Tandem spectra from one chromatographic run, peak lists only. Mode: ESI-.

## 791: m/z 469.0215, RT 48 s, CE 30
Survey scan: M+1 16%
mz=126.905 int=100

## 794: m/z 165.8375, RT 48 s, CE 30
mz=49.771 int=11
mz=75.290 int=10
mz=76.448 int=10
mz=101.586 int=10
mz=121.030 int=14
mz=129.821 int=10
mz=152.549 int=12
mz=165.838 int=100

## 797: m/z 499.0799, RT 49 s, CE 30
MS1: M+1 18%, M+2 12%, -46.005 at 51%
mz=61.975 int=36
mz=84.449 int=28
mz=156.964 int=100
mz=180.356 int=26
mz=279.530 int=27
mz=330.229 int=28

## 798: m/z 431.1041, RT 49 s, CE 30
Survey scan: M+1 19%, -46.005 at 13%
mz=60.976 int=16
mz=71.749 int=17
mz=88.988 int=100
mz=110.541 int=18
mz=114.388 int=17
mz=161.525 int=19
mz=308.482 int=16

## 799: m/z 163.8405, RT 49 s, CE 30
mz=43.987 int=10
mz=57.940 int=9
mz=103.019 int=10
mz=163.841 int=100

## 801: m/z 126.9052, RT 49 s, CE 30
mz=41.999 int=4
mz=99.008 int=1
mz=126.905 int=100

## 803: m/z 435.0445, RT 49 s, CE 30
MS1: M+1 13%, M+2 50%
mz=72.983 int=12
mz=88.923 int=11
mz=92.928 int=100
mz=110.631 int=12
mz=147.459 int=12

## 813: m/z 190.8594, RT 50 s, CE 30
mz=129.020 int=100
mz=173.045 int=100

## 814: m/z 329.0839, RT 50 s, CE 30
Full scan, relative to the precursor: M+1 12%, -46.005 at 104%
mz=56.631 int=27
mz=61.989 int=100
mz=63.777 int=22
mz=73.797 int=24
mz=114.479 int=28

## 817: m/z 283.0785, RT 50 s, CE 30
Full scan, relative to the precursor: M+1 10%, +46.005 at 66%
mz=61.989 int=100
mz=81.117 int=56

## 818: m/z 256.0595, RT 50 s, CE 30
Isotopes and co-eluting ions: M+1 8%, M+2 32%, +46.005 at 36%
mz=52.206 int=85
mz=52.339 int=94
mz=59.277 int=99
mz=108.596 int=89
mz=110.558 int=89
mz=157.146 int=87
mz=197.232 int=100

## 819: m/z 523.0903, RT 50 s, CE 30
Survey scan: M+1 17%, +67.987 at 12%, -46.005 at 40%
mz=63.951 int=25
mz=65.075 int=29
mz=112.986 int=100
mz=274.292 int=28

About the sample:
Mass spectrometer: Thermo Orbitrap Exploris 120
This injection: material: sterilized milk culture; treatment: thermophilic isolate inoculated, 55 C for 48 hours; group: thermophile; strain: isolate ER1; method: negative ion mode; chromatography: Reversed phase; ACQUITY UPLC HSS T3 (150 x 2.1mm,1.8um)
Project: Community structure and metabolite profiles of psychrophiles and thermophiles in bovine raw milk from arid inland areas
